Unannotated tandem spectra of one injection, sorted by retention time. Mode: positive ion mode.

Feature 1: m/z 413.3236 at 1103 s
413.322 100
372.164 11
399.102 8
255.927 8
203.067 7
355.880 7
149.019 7
238.927 7
151.116 7
217.102 7
317.283 7
175.092 6
301.260 6
371.156 6
329.172 5

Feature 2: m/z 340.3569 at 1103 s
340.355 100
230.131 9
116.044 8
164.055 7
158.154 7
61.885 7
137.093 7
279.318 7
302.283 7
117.123 7
207.129 7
270.723 7
239.157 6
172.103 6
200.139 6
211.013 6
188.043 6
326.186 6

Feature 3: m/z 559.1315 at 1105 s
559.132 100
462.271 6
486.589 6
182.934 5
355.145 5
369.789 5
392.320 5
464.868 5
298.249 5
513.711 5
468.294 5
555.865 5
557.167 5
234.962 5
556.421 5
286.007 5
393.871 5
287.088 4

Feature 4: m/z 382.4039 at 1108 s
382.405 100
340.359 15
116.113 9
346.222 8
173.219 7
45.916 7
362.329 7
226.956 7
253.050 7
380.345 7
306.859 6
158.012 6
211.089 6
247.277 6
313.138 6
181.955 6
303.927 5
231.858 5

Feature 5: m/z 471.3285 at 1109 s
471.328 100
469.321 10
202.115 9
452.425 7
412.060 7
207.126 6
351.202 6
107.967 6
299.164 6
212.998 5
454.371 5
469.230 5
308.957 5
420.241 5
226.953 5
265.967 5
184.893 4
306.050 4

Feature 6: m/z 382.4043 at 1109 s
382.404 100
340.354 19
208.969 13
340.395 12
267.966 10
111.083 10
323.230 10
159.062 9
221.215 9
325.223 9
169.100 9
380.330 9
189.884 8
177.046 8
363.310 8
348.009 8
129.989 8
158.959 7

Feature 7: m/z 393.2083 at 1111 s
393.210 100
391.311 11
313.091 7
309.198 6
122.056 6
271.998 6
324.953 6
149.019 6
199.009 5
239.043 5
197.023 5
318.169 5
173.075 5
376.261 5
391.208 5
323.201 5
337.171 4
383.964 4

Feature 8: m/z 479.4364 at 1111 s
479.435 100
461.424 44
321.327 26
462.432 12
386.777 11
411.805 11
421.361 11
225.140 11
135.006 11
197.062 11
141.019 10
477.177 10
137.133 10
322.328 10
375.162 10
461.534 10
477.414 10
250.161 9

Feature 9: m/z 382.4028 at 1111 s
382.403 100
340.360 11
341.352 8
129.991 7
329.128 6
154.843 6
212.984 6
282.149 6
296.104 6
338.250 6
206.044 5
301.160 5
240.192 5
284.134 5
184.977 5
275.234 5
163.027 5
328.082 5

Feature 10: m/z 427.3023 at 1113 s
427.300 100
384.307 8
311.028 7
425.783 7
346.944 7
132.986 7
425.356 7
116.121 6
366.368 6
425.214 6
405.340 6
424.353 6
216.861 6
268.931 6
344.018 6
424.269 6
352.306 6
356.341 6

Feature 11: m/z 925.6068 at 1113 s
922.012 100
923.001 31
925.608 25
924.015 14
789.993 13
261.136 12
922.808 10
226.057 9
385.177 7
790.962 7
199.869 7
148.932 7
543.322 7
158.964 6
554.051 6
344.343 6
544.930 6
789.273 6

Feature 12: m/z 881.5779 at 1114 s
217.103 100
881.579 41
218.108 16
639.467 13
439.923 11
459.420 11
116.916 10
615.510 10
304.961 10
393.041 10
767.970 10
265.962 10
219.109 9
245.184 9
652.063 9
879.403 9
879.599 9
283.025 9

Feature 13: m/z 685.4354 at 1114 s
685.434 100
616.495 18
617.516 17
615.492 16
683.466 15
681.727 13
518.715 12
271.188 11
531.265 11
587.570 10
683.427 10
232.977 9
231.067 9
528.196 9
233.180 9
397.203 9
475.287 9
95.083 9

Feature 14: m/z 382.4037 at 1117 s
382.403 100
283.280 13
239.816 11
357.334 10
93.942 10
310.155 10
251.921 10
366.272 10
263.241 9
200.125 9
217.149 9
227.184 9
340.360 9
325.298 9
362.219 8
88.111 8
380.179 8
108.089 8

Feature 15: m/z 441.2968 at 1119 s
441.297 100
438.240 15
421.355 13
439.279 9
397.271 9
185.912 9
438.785 9
438.408 8
158.969 8
438.451 7
295.098 7
384.350 7
325.833 6
402.257 6
315.162 6
383.399 6
359.357 6
305.152 6

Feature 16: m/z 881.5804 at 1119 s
217.105 100
881.581 43
548.925 10
157.065 10
171.112 10
283.009 10
218.105 9
197.213 9
204.189 9
216.785 8
518.249 8
459.272 8
499.381 8
698.038 8
708.469 8
441.315 8
747.541 8
219.110 8

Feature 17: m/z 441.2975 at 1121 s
441.296 100
438.234 12
173.079 10
421.366 10
438.414 9
315.151 8
172.816 7
400.984 7
439.391 7
360.191 7
383.307 6
401.283 6
236.062 6
265.100 6
337.160 6
353.133 6
184.882 5
421.686 5

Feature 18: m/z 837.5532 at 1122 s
837.554 100
408.306 49
173.080 22
455.312 19
409.318 16
236.156 16
250.177 15
266.173 15
221.172 14
455.270 13
249.171 12
456.269 12
834.667 12
185.096 11
370.125 11
451.365 11
510.310 11
150.097 11

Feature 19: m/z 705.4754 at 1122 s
705.475 100
250.168 18
703.568 15
703.460 13
261.130 13
565.442 12
409.297 12
373.156 11
220.133 10
407.194 10
217.105 9
638.207 9
586.462 9
615.486 9
371.171 9
488.328 9
408.316 9
703.356 9

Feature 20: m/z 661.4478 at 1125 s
661.450 100
523.469 25
495.267 16
659.470 16
445.216 14
524.475 11
440.229 11
138.130 11
251.069 11
305.201 11
537.324 10
173.074 10
238.732 9
590.585 9
196.990 9
521.339 9
525.489 9
658.450 9

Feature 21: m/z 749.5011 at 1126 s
749.499 100
664.409 17
686.425 13
475.348 10
745.526 10
747.532 9
281.904 9
135.122 9
746.588 9
281.991 9
680.039 9
537.499 9
664.327 9
193.151 9
730.142 8
648.362 8
745.471 8
226.953 8

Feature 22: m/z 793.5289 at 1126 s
793.525 100
791.712 23
790.178 12
724.190 11
217.099 10
493.314 10
558.999 10
669.024 9
592.928 9
791.636 9
371.161 8
650.863 8
707.560 8
374.395 8
226.942 8
465.334 8
682.720 8
777.724 8

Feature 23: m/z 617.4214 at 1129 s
617.425 100
615.497 22
441.315 19
173.077 16
513.336 10
573.655 10
420.343 10
163.121 9
249.121 9
268.958 9
129.989 9
364.754 9
390.261 9
579.001 9
532.124 9
555.412 8
569.453 8
613.917 8

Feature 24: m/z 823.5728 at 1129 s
823.578 100
433.767 11
821.439 10
300.777 9
580.238 9
593.497 9
672.923 9
493.196 9
793.171 9
173.075 9
217.117 9
281.167 8
780.742 8
301.209 8
685.866 8
728.972 8
790.600 8
341.101 7

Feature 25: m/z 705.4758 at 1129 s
705.474 100
117.090 10
562.356 10
703.064 10
200.125 9
589.866 9
371.153 9
562.474 9
687.759 9
284.816 9
175.137 8
210.006 8
316.277 8
277.694 8
371.103 8
685.006 8
685.650 8
701.766 8

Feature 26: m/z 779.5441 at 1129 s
779.546 100
685.425 9
583.892 9
181.124 8
559.373 7
184.067 7
363.271 7
736.071 7
217.102 6
441.299 6
317.967 6
625.366 6
776.172 6
180.958 6
615.481 6
118.124 6
213.054 6
744.389 6

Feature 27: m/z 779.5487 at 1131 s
779.547 100
777.558 9
207.134 7
615.468 7
693.261 7
749.894 6
570.708 6
606.876 6
107.967 6
137.131 6
705.017 6
217.095 6
261.127 6
615.896 5
508.370 5
773.269 5
730.977 5
300.977 5

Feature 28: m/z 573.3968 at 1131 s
573.397 100
571.391 18
331.150 13
261.123 12
236.940 11
541.438 11
377.270 11
570.344 11
571.426 11
165.988 11
317.183 11
217.099 11
437.202 11
107.965 10
571.036 10
194.124 10
355.092 10
421.228 10

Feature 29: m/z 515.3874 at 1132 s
515.390 100
445.279 12
453.328 12
513.352 10
122.105 10
493.890 10
261.120 9
489.809 9
512.444 9
366.261 9
307.224 9
341.237 9
398.196 8
437.252 8
457.307 8
184.882 8
454.414 8
463.191 8

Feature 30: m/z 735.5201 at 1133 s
735.521 100
226.947 6
490.654 5
561.842 5
641.253 5
309.272 5
733.843 5
558.996 5
165.005 5
378.295 5
326.880 5
418.953 5
733.544 5
217.103 5
355.073 5
363.220 5
393.204 5
401.281 5

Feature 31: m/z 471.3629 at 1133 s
471.364 100
469.329 26
469.289 13
469.081 13
399.726 10
258.160 9
223.173 9
300.767 9
469.787 8
415.192 8
440.889 8
366.710 7
181.947 7
265.968 7
371.697 7
147.002 7
454.337 7
468.173 7

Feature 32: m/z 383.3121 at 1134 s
383.312 100
108.042 7
179.136 6
321.365 5
129.986 5
148.035 4
133.078 4
108.019 4
115.907 4
188.983 4
331.386 4
336.331 4
340.348 4
344.144 4
172.001 4
314.146 4
372.261 4
381.290 4

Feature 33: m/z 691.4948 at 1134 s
691.497 100
687.450 16
688.476 10
539.948 10
432.835 9
572.544 8
687.545 8
199.093 7
282.284 7
287.888 7
672.618 7
671.529 7
248.992 7
230.088 6
442.256 6
636.434 6
656.564 6
689.485 6

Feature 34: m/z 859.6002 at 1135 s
441.297 100
442.298 27
443.297 14
662.898 13
217.109 12
707.043 11
439.281 10
561.445 9
204.983 9
348.254 9
449.075 9
198.240 9
632.348 9
541.396 9
626.222 9
161.026 9
389.844 9
826.454 9

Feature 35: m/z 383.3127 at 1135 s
383.312 100
371.175 6
381.200 6
218.068 6
240.143 6
220.106 5
207.140 5
295.173 5
107.969 5
277.309 5
223.218 5
145.071 5
380.322 5
122.098 5
340.391 5
379.740 4
188.958 4
211.754 4

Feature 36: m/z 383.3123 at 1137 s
383.314 100
223.054 6
375.270 6
381.302 6
263.218 5
318.976 5
376.320 5
328.804 5
129.992 5
324.732 5
367.332 5
139.119 5
207.180 5
331.335 5
164.168 4
307.176 4
228.804 4
321.308 4

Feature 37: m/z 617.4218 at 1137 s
617.422 100
217.102 9
615.489 8
125.099 8
451.133 7
387.949 7
198.930 7
173.044 6
261.127 6
496.406 6
107.969 6
195.807 6
256.229 6
613.390 6
283.270 6
365.279 6
314.216 6
441.323 6

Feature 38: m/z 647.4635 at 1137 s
647.469 100
645.489 13
147.964 12
441.292 12
583.647 10
284.259 9
228.046 8
500.249 8
316.167 8
616.405 8
284.155 7
369.284 7
272.176 7
378.195 7
583.502 7
137.098 7
355.276 7
218.989 7

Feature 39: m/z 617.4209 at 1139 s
617.425 100
615.497 12
173.080 10
615.423 8
615.580 7
205.179 6
282.291 5
425.976 5
197.963 5
394.206 5
358.335 5
514.269 5
292.927 4
431.308 4
214.066 4
469.349 4
265.214 4
441.296 4

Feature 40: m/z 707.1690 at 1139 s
707.166 100
705.474 47
300.069 13
267.178 12
625.271 11
129.982 10
276.954 10
389.290 10
160.049 9
429.087 9
299.057 9
341.983 9
373.091 9
282.055 9
558.073 9
149.051 8
703.524 8
133.100 8

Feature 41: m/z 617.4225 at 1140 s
617.423 100
615.494 31
173.079 13
613.904 9
557.401 8
315.271 8
431.316 8
372.049 8
217.109 7
509.873 7
571.411 7
504.973 7
539.406 7
561.501 7
175.131 7
337.142 6
595.368 6
336.010 6

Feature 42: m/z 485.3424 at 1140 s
485.341 100
482.301 23
442.295 23
441.295 19
482.275 10
396.814 10
445.257 10
347.229 10
226.956 9
447.768 9
299.273 9
316.106 9
385.234 9
466.211 9
291.213 9
482.536 8
443.305 8
142.936 8

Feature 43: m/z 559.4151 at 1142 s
559.414 100
337.135 8
154.096 7
132.106 7
557.308 7
140.022 7
350.192 6
540.448 6
557.430 6
523.022 6
540.930 6
546.382 6
557.477 6
174.987 6
363.698 6
393.259 6
418.236 6
541.290 6

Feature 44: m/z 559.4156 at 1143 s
559.418 100
102.887 7
441.302 7
557.477 6
538.492 6
402.656 5
513.431 5
402.389 5
173.077 5
274.921 5
471.845 5
525.378 5
504.353 5
158.966 5
277.150 5
343.037 5
412.209 5
446.678 5

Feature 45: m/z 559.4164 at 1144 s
559.417 100
557.354 2
441.988 2
395.986 2
488.962 1
186.124 1
494.208 1
293.173 1
149.022 1
477.156 1
353.009 1
479.781 1
228.199 1
477.438 1
539.254 1
224.943 1
318.130 1
557.634 1

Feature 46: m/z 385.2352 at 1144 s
383.311 100
385.236 72
383.219 13
382.401 13
383.408 12
109.106 9
287.126 8
383.173 8
370.267 8
378.965 8
382.325 8
382.948 8
277.325 7
260.798 7
238.284 7
240.162 7
274.974 7
219.045 7

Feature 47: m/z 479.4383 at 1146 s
479.436 100
461.426 79
441.296 75
442.299 20
321.327 16
462.434 15
421.357 12
217.106 11
126.113 11
181.164 10
279.188 10
315.168 10
123.130 10
477.314 10
188.223 9
234.069 9
251.157 9
476.337 9

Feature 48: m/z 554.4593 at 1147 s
537.440 100
327.203 58
449.413 58
442.289 55
307.109 54
250.190 52
311.158 52
485.386 52
281.140 50
321.201 50
511.768 49
101.061 48
153.021 46
529.602 46
444.301 45
369.762 44
269.199 43
232.974 42

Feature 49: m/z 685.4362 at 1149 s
685.433 100
441.288 13
218.109 12
265.960 9
333.160 9
458.700 9
527.369 9
665.534 9
272.087 9
547.946 9
297.277 8
263.118 8
401.208 8
237.130 8
438.384 8
264.909 8
337.150 8
545.414 8

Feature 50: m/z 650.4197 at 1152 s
650.421 100
647.437 45
648.440 24
217.103 21
647.943 15
287.186 12
513.345 12
383.305 10
647.351 10
374.989 9
615.610 9
337.131 9
207.025 9
299.050 9
559.872 9
331.096 8
333.146 8
478.135 8

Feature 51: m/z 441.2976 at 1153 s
441.298 100
438.415 4
404.239 3
256.321 3
382.343 3
315.160 3
122.979 2
357.151 2
181.051 2
371.179 2
439.260 2
146.108 2
156.853 2
279.710 2
324.215 2
430.738 2
249.931 2
400.008 2

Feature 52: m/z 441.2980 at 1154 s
441.300 100
315.157 2
278.939 2
438.233 2
352.931 2
365.396 2
221.094 2
153.920 2
246.033 2
439.294 2
385.299 2
422.355 2
438.407 2
439.418 2
133.103 1
214.911 1
339.360 1
370.765 1

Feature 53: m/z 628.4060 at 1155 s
628.404 100
527.487 17
626.620 16
340.355 14
626.396 12
625.893 12
290.151 11
399.256 11
439.322 11
311.291 11
416.308 11
543.352 11
243.122 11
351.168 11
561.058 11
569.187 11
595.398 11
626.341 10

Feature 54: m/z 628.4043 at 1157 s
628.405 100
625.630 19
626.435 18
278.952 12
258.925 12
173.086 11
149.136 11
591.374 11
171.008 10
215.144 10
358.354 10
625.923 10
217.175 9
340.362 9
207.100 9
164.083 9
211.129 9
519.423 9

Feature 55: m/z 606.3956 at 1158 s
606.392 100
603.407 18
604.414 16
173.079 15
371.164 7
603.482 6
442.302 6
455.263 5
602.566 5
518.948 5
539.856 5
332.285 5
598.262 5
442.331 5
162.136 5
427.345 5
603.911 5
464.734 5

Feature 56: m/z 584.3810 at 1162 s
584.380 100
441.298 7
582.406 6
342.204 6
226.986 6
564.321 5
372.000 5
449.286 5
283.260 5
564.997 5
536.480 5
282.272 5
550.828 5
217.108 5
581.902 5
409.385 4
472.398 4
541.432 4

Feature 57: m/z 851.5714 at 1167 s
851.567 100
291.217 13
808.007 13
107.088 13
265.947 13
640.044 13
381.215 12
612.462 12
371.290 12
135.108 11
492.188 11
631.167 10
239.933 10
217.105 10
223.128 10
317.914 10
497.328 10
527.369 10

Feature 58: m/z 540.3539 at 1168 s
540.355 100
441.299 16
442.293 9
537.348 5
537.577 4
273.126 4
443.302 4
386.476 4
498.017 4
124.088 4
468.134 4
232.131 3
538.536 3
195.048 3
481.797 3
276.081 3
303.909 3
309.381 3

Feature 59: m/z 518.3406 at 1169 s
518.344 100
516.361 23
351.788 14
515.362 12
236.983 11
334.957 11
515.870 10
169.033 10
338.156 9
301.140 9
358.947 9
280.927 8
357.342 8
503.357 8
507.352 8
107.970 8
378.249 8
381.297 8

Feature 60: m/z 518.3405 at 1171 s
518.343 100
515.353 19
477.290 11
516.366 10
265.967 7
395.228 5
508.852 5
507.869 5
217.109 5
430.892 5
462.366 5
381.299 5
481.126 5
514.159 5
478.319 4
182.894 4
177.110 4
188.106 4

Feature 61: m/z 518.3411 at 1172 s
518.343 100
516.357 13
477.307 9
478.320 8
276.154 7
375.206 6
511.841 6
494.351 6
230.947 6
337.165 6
386.265 6
515.363 6
181.950 6
355.111 5
371.165 5
395.722 5
205.072 5
313.309 5

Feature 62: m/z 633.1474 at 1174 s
633.149 100
631.431 30
563.461 10
631.562 9
441.294 7
544.968 7
175.137 6
210.993 6
267.010 6
273.195 6
357.090 6
520.912 6
564.496 6
217.102 6
326.027 6
630.455 6
243.157 6
423.409 6

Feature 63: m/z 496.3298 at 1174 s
496.330 100
455.294 10
226.950 9
485.336 8
189.021 7
494.579 7
449.387 7
406.704 7
249.252 7
494.437 6
301.969 6
317.371 6
257.927 6
90.031 6
232.983 6
373.216 6
494.222 6
94.934 5

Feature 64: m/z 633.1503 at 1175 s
633.147 100
631.435 14
563.461 6
217.098 4
365.396 4
631.553 4
253.823 4
273.171 4
373.092 4
522.162 3
589.526 3
530.293 3
210.043 3
304.200 3
372.111 3
392.765 3
586.766 3
372.995 3

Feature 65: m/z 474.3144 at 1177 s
474.314 100
472.345 11
471.339 9
302.276 8
472.406 8
146.087 7
363.162 7
445.299 7
155.098 6
294.985 6
135.089 6
471.382 6
136.114 6
380.271 6
312.074 5
107.975 5
144.078 5
219.083 5

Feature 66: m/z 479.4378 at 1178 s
479.439 100
461.428 85
462.432 29
441.301 21
423.367 18
322.331 16
321.324 12
421.349 11
365.297 10
477.431 10
138.043 10
286.060 10
476.408 10
477.304 10
463.420 9
422.357 9
476.810 9
320.869 9

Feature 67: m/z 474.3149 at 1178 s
474.315 100
471.340 13
240.171 7
426.288 7
146.118 6
467.372 6
182.103 6
166.088 6
472.345 6
232.986 6
359.255 6
407.229 6
135.004 5
181.950 5
351.698 5
391.890 5
431.986 5
444.384 5

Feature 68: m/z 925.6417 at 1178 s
925.643 100
922.006 85
923.016 30
261.129 16
924.039 13
923.779 12
677.967 12
660.051 11
232.980 10
453.951 10
371.158 10
790.999 10
790.000 9
923.868 9
164.142 9
921.633 9
922.825 9
535.061 8

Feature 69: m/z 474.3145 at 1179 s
474.314 100
472.316 10
471.324 9
312.973 8
435.245 8
185.921 7
226.954 7
177.113 7
133.986 6
280.100 6
108.998 6
197.001 6
463.350 6
318.227 6
327.085 6
472.357 6
323.131 6
225.134 6

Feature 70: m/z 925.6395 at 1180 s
922.015 100
925.644 91
923.004 32
261.132 17
924.016 15
383.973 15
441.300 15
789.981 15
261.980 13
921.123 13
921.813 13
123.114 12
481.095 12
820.584 10
226.966 10
305.977 10
242.955 10
158.962 9

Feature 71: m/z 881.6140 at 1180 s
881.619 100
217.104 52
218.108 10
206.136 9
878.666 9
456.330 8
224.168 8
390.990 7
498.156 7
299.075 7
867.802 7
315.033 7
355.063 7
166.977 6
210.985 6
225.009 6
256.960 6
343.964 6

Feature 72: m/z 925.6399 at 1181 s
922.011 100
923.019 45
925.645 35
261.130 18
790.005 13
924.020 10
267.105 10
175.952 10
402.230 9
442.324 9
469.316 9
362.940 8
396.804 8
427.038 8
527.878 8
133.982 8
565.378 8
340.844 7

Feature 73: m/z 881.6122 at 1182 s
881.613 100
217.106 44
226.950 10
441.297 10
218.108 8
746.884 7
748.157 6
459.238 6
418.916 6
168.942 6
243.949 6
787.989 5
371.226 5
523.009 5
158.959 5
879.736 5
93.085 5
148.876 5

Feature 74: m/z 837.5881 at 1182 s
837.596 100
173.080 18
174.080 13
834.720 13
793.412 12
299.942 12
226.952 11
362.921 11
421.374 11
499.404 11
634.869 11
316.684 10
424.380 10
124.086 10
180.150 10
380.082 10
217.105 10
644.630 10

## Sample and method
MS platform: maXis
Run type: medium control
Title: Lichen isolates
